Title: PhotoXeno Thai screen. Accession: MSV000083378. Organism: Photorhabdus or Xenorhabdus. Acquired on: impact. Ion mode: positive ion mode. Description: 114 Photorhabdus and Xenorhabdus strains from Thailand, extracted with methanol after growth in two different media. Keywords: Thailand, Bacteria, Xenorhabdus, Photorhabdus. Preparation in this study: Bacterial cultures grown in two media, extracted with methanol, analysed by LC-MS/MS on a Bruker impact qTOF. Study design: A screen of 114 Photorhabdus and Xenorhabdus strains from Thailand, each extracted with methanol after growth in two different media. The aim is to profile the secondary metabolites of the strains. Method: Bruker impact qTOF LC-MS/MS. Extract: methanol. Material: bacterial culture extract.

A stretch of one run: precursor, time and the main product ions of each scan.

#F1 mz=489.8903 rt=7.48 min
100.111, 999
354.275, 561
156.101, 365
340.260, 264
368.291, 207
128.106, 191
227.175, 174
142.086, 145
489.894, 129
199.180, 125

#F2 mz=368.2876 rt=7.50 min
281.100, 999
195.063, 714
282.103, 155
100.111, 84
196.066, 54

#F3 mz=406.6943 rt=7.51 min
406.697, 999
100.111, 788
350.156, 332
297.733, 205
205.097, 203
155.070, 183
399.828, 181
241.192, 168
196.132, 162
340.259, 162

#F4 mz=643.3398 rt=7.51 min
298.212, 999
411.296, 473
185.128, 213
196.133, 187
299.216, 158
524.380, 105
412.299, 88
157.133, 60
142.086, 38
525.383, 31

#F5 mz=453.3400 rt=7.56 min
100.111, 999
340.259, 402
210.149, 297
227.175, 215
453.343, 196
196.133, 182
290.725, 131
354.275, 122
114.090, 93
185.165, 91

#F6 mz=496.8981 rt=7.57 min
100.111, 999
354.275, 654
156.101, 389
128.106, 189
227.176, 148
368.291, 147
355.278, 128
496.902, 124
199.180, 112
283.202, 112

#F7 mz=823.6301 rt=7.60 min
354.275, 999
100.111, 453
481.374, 363
355.278, 214
224.164, 204
608.474, 124
482.378, 116
227.175, 89
368.291, 69
199.181, 48

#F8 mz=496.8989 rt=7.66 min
100.111, 999
354.275, 600
156.101, 390
368.291, 263
128.106, 200
496.902, 149
227.175, 121
241.191, 120
199.180, 120
142.086, 109

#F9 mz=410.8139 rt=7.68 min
100.111, 999
227.175, 243
354.277, 210
304.741, 180
241.191, 173
340.259, 169
224.164, 143
368.292, 135
128.106, 133
283.718, 120

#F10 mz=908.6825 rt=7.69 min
340.259, 999
453.343, 399
100.111, 292
326.243, 247
354.275, 247
341.262, 190
467.358, 169
566.427, 153
210.149, 148
580.443, 127

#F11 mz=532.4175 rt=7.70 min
340.259, 999
100.111, 859
354.276, 797
133.085, 630
142.086, 446
326.244, 435
102.066, 434
124.080, 370
177.112, 305
156.101, 295

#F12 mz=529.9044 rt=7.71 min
340.259, 999
133.085, 675
100.111, 651
124.080, 529
354.275, 508
102.066, 498
326.243, 420
142.086, 390
177.112, 338
146.093, 285

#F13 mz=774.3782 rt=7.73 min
159.092, 999
312.134, 716
263.143, 710
413.182, 515
133.085, 514
512.250, 438
395.171, 415
130.065, 358
201.124, 318
144.076, 299

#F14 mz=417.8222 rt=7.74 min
100.111, 999
311.749, 346
375.299, 291
248.199, 231
368.291, 205
216.171, 175
224.164, 158
375.800, 140
312.250, 131
156.101, 70

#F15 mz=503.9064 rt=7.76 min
100.111, 999
368.291, 627
156.101, 320
241.191, 168
501.364, 149
128.106, 145
369.294, 133
503.909, 133
213.196, 129
101.114, 74

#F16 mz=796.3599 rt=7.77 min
133.085, 999
354.275, 902
102.066, 602
124.080, 489
177.112, 479
100.111, 394
326.243, 344
166.090, 319
796.365, 302
146.093, 288

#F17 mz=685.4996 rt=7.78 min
340.259, 999
100.111, 457
467.359, 399
133.085, 182
354.275, 180
210.149, 174
341.262, 173
227.176, 147
124.080, 107
102.066, 105

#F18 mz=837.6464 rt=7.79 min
368.290, 999
100.111, 616
495.390, 398
133.085, 342
224.165, 259
369.294, 247
156.101, 151
241.191, 138
102.066, 127
177.114, 125

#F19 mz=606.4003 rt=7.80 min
133.085, 999
102.066, 787
124.080, 667
177.112, 371
146.093, 316
142.086, 220
358.216, 194
144.076, 189
155.099, 163
166.090, 150

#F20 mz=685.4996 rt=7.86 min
340.259, 999
326.244, 420
453.343, 358
100.111, 299
341.262, 236
210.149, 203
467.359, 147
213.160, 142
227.175, 127
454.346, 124

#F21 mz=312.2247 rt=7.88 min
129.101, 999
236.083, 718
136.975, 623
208.087, 550
275.206, 490
95.083, 436
102.090, 436
105.032, 429
227.020, 409
119.085, 389

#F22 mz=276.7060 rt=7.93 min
150.130, 999
220.089, 990
236.083, 839
185.165, 587
208.089, 569
213.160, 488
114.090, 476
196.133, 300
192.094, 252
251.108, 193

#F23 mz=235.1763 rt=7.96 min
207.080, 999
208.088, 752
191.086, 362
105.068, 228
179.082, 221
209.090, 198
165.071, 191
177.055, 157
178.079, 135
189.069, 112

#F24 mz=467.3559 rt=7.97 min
100.111, 999
147.112, 260
224.164, 175
128.106, 163
156.102, 128
130.086, 122
354.276, 116
340.260, 113
297.733, 102
241.191, 92

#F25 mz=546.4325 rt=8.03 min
100.111, 999
354.275, 762
133.085, 758
340.260, 602
124.080, 566
102.066, 560
177.112, 401
156.102, 400
146.093, 364
368.290, 327

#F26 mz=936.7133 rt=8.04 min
354.275, 999
467.359, 602
100.111, 589
340.259, 433
594.458, 241
355.278, 226
481.374, 200
210.148, 164
224.165, 155
468.362, 149

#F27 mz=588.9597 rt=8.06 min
100.111, 999
340.260, 536
142.086, 351
133.085, 299
114.090, 278
102.066, 273
124.080, 272
354.275, 269
467.359, 190
156.101, 183

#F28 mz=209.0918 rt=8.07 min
207.079, 999
98.059, 502
178.079, 318
189.070, 261
179.085, 168
138.127, 162
154.073, 161
165.070, 136
190.076, 127
103.054, 102

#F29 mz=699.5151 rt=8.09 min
354.275, 999
100.111, 951
467.359, 306
340.259, 260
355.278, 207
227.175, 159
133.085, 146
210.149, 136
224.164, 134
481.374, 133

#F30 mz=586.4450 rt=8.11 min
133.085, 999
340.260, 792
102.066, 638
124.080, 613
354.275, 575
100.111, 507
177.112, 474
146.093, 393
467.358, 289
142.085, 271

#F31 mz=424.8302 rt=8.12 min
130.065, 999
100.111, 813
340.259, 611
283.717, 584
227.176, 475
340.762, 462
406.678, 405
389.702, 395
326.244, 326
284.219, 324

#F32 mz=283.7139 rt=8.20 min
220.088, 999
100.111, 613
192.092, 364
114.090, 240
157.137, 223
205.101, 220
235.111, 197
203.086, 179
150.129, 147
221.091, 142

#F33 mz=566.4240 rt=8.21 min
133.085, 999
102.066, 687
124.080, 663
326.244, 454
210.149, 445
177.112, 287
146.093, 286
566.428, 281
196.133, 214
340.260, 182

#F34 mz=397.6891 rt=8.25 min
100.111, 999
397.692, 370
340.259, 230
101.115, 197
220.164, 181
341.261, 172
290.726, 170
185.165, 169
150.129, 168
227.176, 162

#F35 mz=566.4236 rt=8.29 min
133.085, 999
102.066, 799
124.080, 754
177.112, 346
146.093, 343
210.149, 259
326.244, 240
144.076, 196
155.098, 178
166.090, 116

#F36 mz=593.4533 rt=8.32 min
133.085, 999
102.066, 662
124.080, 609
177.112, 531
146.093, 380
354.276, 258
340.260, 248
100.111, 245
155.099, 229
144.076, 211

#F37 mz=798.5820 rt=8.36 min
340.259, 999
100.111, 666
467.359, 409
354.275, 377
453.344, 244
580.443, 196
210.149, 193
341.263, 193
326.244, 138
213.160, 126

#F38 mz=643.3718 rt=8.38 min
133.085, 999
177.112, 536
102.066, 528
124.080, 526
146.093, 358
155.099, 252
221.139, 212
168.107, 180
144.076, 154
166.090, 147

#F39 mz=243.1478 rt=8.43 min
120.080, 999
154.073, 308
131.085, 185
98.059, 174
143.982, 170
114.994, 145
128.109, 145
188.105, 145
112.025, 138
163.956, 134

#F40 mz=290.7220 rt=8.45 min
100.111, 999
157.136, 106
129.103, 103
101.114, 100
199.182, 84
274.034, 78
226.034, 75
227.176, 73
205.097, 72
224.163, 59

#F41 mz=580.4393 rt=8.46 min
133.085, 999
102.066, 740
124.080, 636
177.112, 348
146.093, 304
210.148, 288
340.260, 263
100.111, 236
144.076, 219
580.444, 189

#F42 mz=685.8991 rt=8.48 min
340.259, 999
133.086, 958
326.244, 724
453.343, 584
370.234, 543
177.112, 504
124.080, 476
483.317, 439
102.066, 424
566.426, 295

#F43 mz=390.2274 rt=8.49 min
326.244, 999
220.167, 712
196.133, 481
150.129, 360
114.090, 338
213.160, 305
276.709, 282
185.165, 272
142.086, 235
235.180, 216

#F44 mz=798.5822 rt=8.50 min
326.244, 999
453.343, 392
340.259, 384
566.427, 204
210.149, 189
213.160, 181
327.247, 175
439.328, 174
196.133, 97
454.346, 90

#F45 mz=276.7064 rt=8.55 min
220.088, 999
192.093, 280
205.100, 177
235.112, 128
203.087, 102
190.077, 44
197.127, 36
221.094, 36
219.082, 34
105.068, 34

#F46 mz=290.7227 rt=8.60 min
105.069, 999
191.118, 690
122.095, 258
100.111, 157
168.103, 154
106.072, 110
192.122, 105
99.079, 84
173.107, 45
211.145, 44

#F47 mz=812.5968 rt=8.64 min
340.260, 999
354.275, 765
100.111, 661
467.359, 602
227.175, 225
210.149, 203
341.263, 182
224.164, 176
594.458, 163
355.278, 162

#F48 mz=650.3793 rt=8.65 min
133.085, 999
124.080, 553
102.066, 547
177.112, 476
146.093, 423
155.098, 206
221.138, 191
340.260, 174
144.076, 166
168.107, 165

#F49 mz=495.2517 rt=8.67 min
136.042, 999
134.026, 536
362.236, 445
344.226, 339
147.113, 319
118.031, 266
324.290, 183
130.085, 180
129.102, 84
363.240, 84

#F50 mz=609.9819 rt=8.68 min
133.085, 999
124.080, 621
102.066, 540
177.112, 469
146.093, 412
100.111, 237
155.098, 229
354.274, 228
221.139, 184
117.091, 154

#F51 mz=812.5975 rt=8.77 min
340.259, 999
326.244, 793
453.343, 514
210.149, 252
580.442, 226
467.359, 224
341.262, 181
327.247, 176
227.175, 171
213.159, 165

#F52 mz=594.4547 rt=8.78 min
133.085, 999
102.066, 754
124.080, 698
177.112, 386
146.093, 320
144.076, 200
129.101, 169
155.099, 145
166.090, 141
117.090, 126

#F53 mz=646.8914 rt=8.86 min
133.085, 999
124.080, 611
102.066, 563
177.112, 559
146.093, 399
155.099, 228
117.090, 207
166.090, 184
221.138, 184
168.107, 182

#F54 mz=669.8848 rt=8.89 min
356.218, 999
469.302, 600
328.223, 361
129.101, 245
239.139, 234
570.328, 217
200.128, 190
133.085, 179
357.221, 172
470.305, 154

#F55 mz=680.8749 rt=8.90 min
370.234, 999
133.085, 925
680.876, 574
483.318, 572
124.080, 491
177.112, 470
356.217, 421
102.067, 417
253.154, 411
129.101, 305

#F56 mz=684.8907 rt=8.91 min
370.233, 999
133.085, 975
483.317, 794
253.154, 526
102.066, 487
124.080, 456
680.877, 430
177.112, 411
271.165, 385
342.238, 381

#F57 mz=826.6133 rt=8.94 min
340.259, 999
100.111, 688
467.358, 444
354.275, 407
224.164, 250
341.262, 199
594.458, 143
468.362, 116
227.175, 115
210.149, 105

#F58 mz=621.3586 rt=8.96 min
133.085, 999
124.080, 546
177.112, 467
102.066, 457
146.093, 363
117.090, 311
155.099, 205
144.076, 201
221.139, 200
168.107, 178

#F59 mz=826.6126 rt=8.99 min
354.275, 999
340.259, 934
100.111, 659
467.359, 583
594.459, 233
227.176, 217
224.164, 215
355.278, 210
481.375, 199
210.149, 187

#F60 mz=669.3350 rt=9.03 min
133.085, 999
102.066, 611
124.080, 524
177.112, 387
146.093, 293
144.076, 237
166.090, 183
117.090, 153
155.099, 133
99.079, 131

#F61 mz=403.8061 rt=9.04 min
100.111, 999
227.175, 341
340.259, 248
210.149, 166
326.244, 148
114.090, 140
235.180, 105
290.725, 99
213.160, 98
157.138, 78

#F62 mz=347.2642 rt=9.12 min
100.110, 999
107.049, 916
306.148, 370
328.661, 361
326.245, 325
283.719, 308
227.176, 289
329.661, 280
284.218, 270
297.142, 262

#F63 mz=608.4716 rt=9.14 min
133.085, 999
102.067, 878
124.080, 733
278.157, 564
177.112, 521
136.075, 487
129.102, 467
213.159, 380
146.093, 364
277.154, 361

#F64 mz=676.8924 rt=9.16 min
370.234, 999
483.317, 556
342.239, 357
129.101, 292
253.155, 282
570.329, 234
214.144, 219
371.237, 202
186.149, 140
271.165, 140

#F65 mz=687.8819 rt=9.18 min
370.234, 999
687.886, 949
133.085, 887
117.090, 500
342.238, 460
177.112, 452
483.318, 442
384.249, 377
124.080, 355
581.319, 343

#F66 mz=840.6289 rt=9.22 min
354.275, 999
100.111, 488
481.374, 361
224.164, 228
355.278, 194
482.377, 112
608.473, 109
227.175, 99
199.180, 74
133.085, 42

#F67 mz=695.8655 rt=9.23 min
133.085, 999
695.870, 664
102.066, 582
124.080, 457
177.112, 402
146.093, 271
144.076, 242
117.090, 220
267.170, 199
166.090, 187

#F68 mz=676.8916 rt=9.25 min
370.233, 999
133.085, 748
253.154, 685
483.318, 490
271.165, 424
177.112, 387
102.066, 358
124.080, 345
342.238, 327
146.093, 254

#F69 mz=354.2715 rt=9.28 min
100.110, 999
234.184, 410
352.262, 310
340.259, 307
128.106, 280
114.090, 220
210.150, 180
297.252, 172
129.100, 157
142.085, 147

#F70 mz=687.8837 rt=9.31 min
133.085, 999
177.112, 498
124.080, 441
102.066, 361
117.090, 300
146.093, 287
370.233, 235
221.138, 223
144.076, 207
155.098, 189

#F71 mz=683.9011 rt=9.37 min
133.085, 999
370.234, 595
124.080, 547
102.066, 463
177.113, 454
146.093, 397
483.318, 369
342.238, 327
117.090, 280
302.150, 274

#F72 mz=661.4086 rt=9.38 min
133.086, 999
102.066, 770
124.080, 652
177.112, 387
146.093, 260
117.090, 235
144.077, 233
349.246, 232
253.155, 214
129.101, 176

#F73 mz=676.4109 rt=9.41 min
265.086, 999
219.080, 879
133.085, 871
129.101, 541
102.066, 471
293.080, 464
370.234, 463
231.081, 434
203.085, 425
124.080, 423

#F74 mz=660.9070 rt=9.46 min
356.218, 999
469.302, 542
328.223, 393
129.101, 270
239.139, 251
561.351, 207
200.128, 198
357.221, 170
470.305, 133
561.852, 126

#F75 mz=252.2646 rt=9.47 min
105.069, 999
202.078, 774
203.084, 635
231.080, 272
115.054, 195
103.052, 170
106.073, 146
153.027, 126
201.071, 121
221.094, 118

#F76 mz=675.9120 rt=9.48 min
339.123, 999
293.081, 685
265.086, 665
231.080, 210
340.126, 204
356.218, 188
219.081, 139
294.084, 128
133.085, 117
266.089, 112

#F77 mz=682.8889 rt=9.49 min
682.892, 999
133.085, 200
384.249, 171
679.884, 165
680.385, 141
267.170, 107
177.112, 98
124.080, 94
102.066, 90
497.333, 84

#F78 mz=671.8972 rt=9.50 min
133.085, 999
339.123, 606
671.901, 568
124.080, 548
177.112, 531
102.066, 509
356.218, 440
146.093, 395
293.081, 338
265.086, 301

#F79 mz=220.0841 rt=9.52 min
191.085, 999
192.092, 323
189.070, 158
190.077, 135
165.070, 109
193.096, 42
115.053, 24
220.088, 22

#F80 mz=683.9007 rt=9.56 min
384.249, 999
267.171, 761
497.333, 479
285.181, 395
356.254, 277
577.337, 224
385.253, 195
143.117, 142
498.337, 135
196.133, 128

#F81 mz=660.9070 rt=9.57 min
370.234, 999
253.155, 728
469.302, 570
271.165, 440
342.239, 326
561.351, 200
371.237, 181
561.852, 147
133.085, 141
200.128, 141

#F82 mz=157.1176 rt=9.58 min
115.053, 999
155.060, 534
127.054, 399
116.061, 391
144.056, 362
128.060, 187
126.046, 126
129.044, 103
145.064, 86
129.067, 49

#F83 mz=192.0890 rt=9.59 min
192.092, 999
189.070, 948
190.077, 534
165.070, 499
115.053, 73
166.073, 63
152.062, 57
188.062, 29
176.063, 28
178.078, 26

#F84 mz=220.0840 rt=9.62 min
191.085, 999
192.092, 349
189.070, 132
190.077, 126
165.070, 95
193.096, 47
115.053, 24
220.088, 21

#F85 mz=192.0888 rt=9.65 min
192.092, 999
189.070, 863
190.076, 532
165.070, 377
115.053, 88
152.061, 60
163.087, 59
166.074, 56
154.072, 44
188.061, 40

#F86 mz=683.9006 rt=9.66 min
133.085, 999
177.113, 671
679.885, 671
124.080, 664
102.066, 577
680.386, 556
146.093, 536
683.896, 521
384.249, 487
117.090, 347

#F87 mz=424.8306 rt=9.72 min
100.111, 999
304.742, 397
368.290, 331
241.191, 263
354.276, 225
249.196, 172
368.790, 142
305.239, 105
248.200, 100
224.166, 100

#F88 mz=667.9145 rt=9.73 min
133.085, 999
370.234, 738
177.112, 578
124.080, 571
102.066, 504
483.317, 417
146.093, 353
342.238, 341
117.090, 340
253.155, 297

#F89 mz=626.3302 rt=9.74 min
133.085, 999
102.066, 790
124.080, 677
626.334, 628
177.112, 472
146.093, 301
117.090, 293
144.076, 220
166.090, 193
155.098, 176

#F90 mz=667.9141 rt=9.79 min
370.233, 999
133.085, 626
483.316, 559
342.238, 418
177.112, 326
253.155, 287
124.080, 282
129.101, 264
214.144, 246
102.066, 233

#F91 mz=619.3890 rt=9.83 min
133.085, 999
370.234, 541
102.066, 534
177.112, 518
124.080, 498
146.093, 420
117.090, 290
483.318, 263
155.099, 236
221.139, 217

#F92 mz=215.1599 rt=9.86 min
191.086, 999
192.094, 234
189.070, 197
165.070, 145
190.079, 94
115.053, 92
129.069, 77
142.042, 64
141.970, 50
105.068, 47

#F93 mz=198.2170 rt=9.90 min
98.058, 999
191.087, 614
198.219, 578
154.073, 446
153.064, 370
135.045, 345
169.135, 320
124.110, 284
155.059, 284
124.965, 269

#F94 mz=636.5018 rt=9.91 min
133.085, 999
102.066, 756
124.080, 657
177.113, 474
146.093, 286
117.090, 235
129.102, 155
155.098, 152
168.107, 132
144.076, 131

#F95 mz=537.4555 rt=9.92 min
280.224, 999
147.112, 548
130.086, 273
129.101, 159
281.228, 147
366.337, 135
102.066, 100
124.079, 91
133.085, 86
100.111, 81

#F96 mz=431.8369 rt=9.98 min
100.111, 999
248.198, 159
368.292, 123
151.087, 79
128.106, 67
182.049, 61
311.749, 56
224.163, 46
241.191, 32
249.195, 30

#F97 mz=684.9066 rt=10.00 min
133.085, 999
370.234, 686
124.080, 572
102.066, 531
177.112, 517
253.154, 514
483.317, 380
146.093, 347
271.166, 318
117.090, 291

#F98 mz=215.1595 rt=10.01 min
191.085, 999
192.093, 317
115.052, 210
142.041, 207
165.070, 146
189.071, 134
190.077, 119
103.052, 96
98.058, 84
116.060, 81

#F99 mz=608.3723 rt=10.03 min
133.085, 999
102.066, 727
124.080, 635
608.378, 373
177.112, 355
146.093, 274
117.090, 195
144.076, 182
166.089, 147
155.099, 142

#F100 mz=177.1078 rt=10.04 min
152.061, 999
153.066, 203
163.055, 173
165.071, 160
117.067, 158
151.055, 153
128.062, 130
115.056, 123
127.055, 97
155.060, 88

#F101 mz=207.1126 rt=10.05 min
179.085, 999
165.070, 882
178.078, 827
192.093, 595
191.086, 472
167.085, 324
166.077, 249
207.116, 173
152.061, 168
180.089, 161

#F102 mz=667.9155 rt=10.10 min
370.234, 999
253.155, 654
483.317, 525
271.165, 383
133.085, 363
342.239, 304
124.080, 202
177.112, 197
371.236, 195
102.066, 188

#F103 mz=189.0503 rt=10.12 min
164.107, 999
118.041, 870
115.053, 671
150.089, 419
163.089, 408
164.090, 333
117.055, 290
134.069, 252
100.930, 247
107.060, 247

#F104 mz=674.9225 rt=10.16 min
133.085, 999
102.066, 602
124.080, 581
177.112, 500
146.093, 421
117.090, 279
155.099, 223
168.107, 197
221.139, 191
370.233, 165

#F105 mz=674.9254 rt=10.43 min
133.085, 999
124.080, 565
102.066, 533
177.112, 520
146.093, 358
117.090, 254
384.249, 253
155.098, 233
221.138, 200
168.107, 179

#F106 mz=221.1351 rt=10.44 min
191.086, 999
192.092, 310
190.077, 194
205.068, 118
193.097, 108
189.072, 98
190.105, 92
134.957, 88
131.070, 69
204.097, 65

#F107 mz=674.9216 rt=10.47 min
133.085, 999
177.112, 559
102.066, 512
124.080, 498
146.093, 377
384.250, 317
267.171, 242
117.090, 236
155.099, 230
221.138, 198

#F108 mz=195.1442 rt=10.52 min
98.059, 999
124.111, 628
164.107, 611
135.042, 512
191.087, 482
154.073, 448
169.132, 260
100.074, 252
107.050, 248
96.079, 222

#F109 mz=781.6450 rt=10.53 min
133.085, 999
124.080, 472
177.112, 457
102.066, 454
117.090, 306
146.093, 281
326.244, 261
144.076, 251
166.090, 196
155.098, 145

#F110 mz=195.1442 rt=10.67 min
164.107, 999
107.049, 892
154.073, 803
98.058, 613
100.076, 417
169.133, 392
192.094, 303
191.083, 272
164.092, 247
165.110, 247

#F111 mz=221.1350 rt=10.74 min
191.086, 999
192.092, 339
165.071, 182
189.070, 111
117.970, 102
130.921, 102
152.951, 96
152.968, 89
131.031, 85
138.090, 80

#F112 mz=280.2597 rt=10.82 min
220.088, 999
192.093, 871
191.085, 569
203.085, 333
238.252, 273
95.084, 243
205.101, 213
221.091, 200
202.077, 174
204.092, 165

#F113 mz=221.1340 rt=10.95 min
191.085, 999
192.092, 576
189.072, 309
107.082, 185
190.997, 176
135.043, 171
112.070, 166
219.076, 147
194.089, 138
209.114, 133

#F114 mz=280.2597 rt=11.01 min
192.092, 999
220.088, 958
95.084, 579
191.085, 479
203.085, 340
238.253, 327
109.100, 278
202.077, 195
193.096, 176
205.100, 136

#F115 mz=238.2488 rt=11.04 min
95.084, 999
238.252, 743
151.039, 329
192.092, 296
109.099, 230
97.065, 223
97.100, 197
138.973, 197
153.034, 197
193.097, 197

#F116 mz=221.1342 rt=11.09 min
191.086, 999
192.093, 303
165.066, 132
107.050, 124
122.066, 113
102.952, 85
134.954, 85
128.036, 83
122.942, 80
165.083, 77

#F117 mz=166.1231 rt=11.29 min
107.057, 999
101.014, 963
114.986, 963
124.967, 892
121.051, 820
149.131, 820
103.949, 714
164.140, 714
123.951, 642
128.966, 642
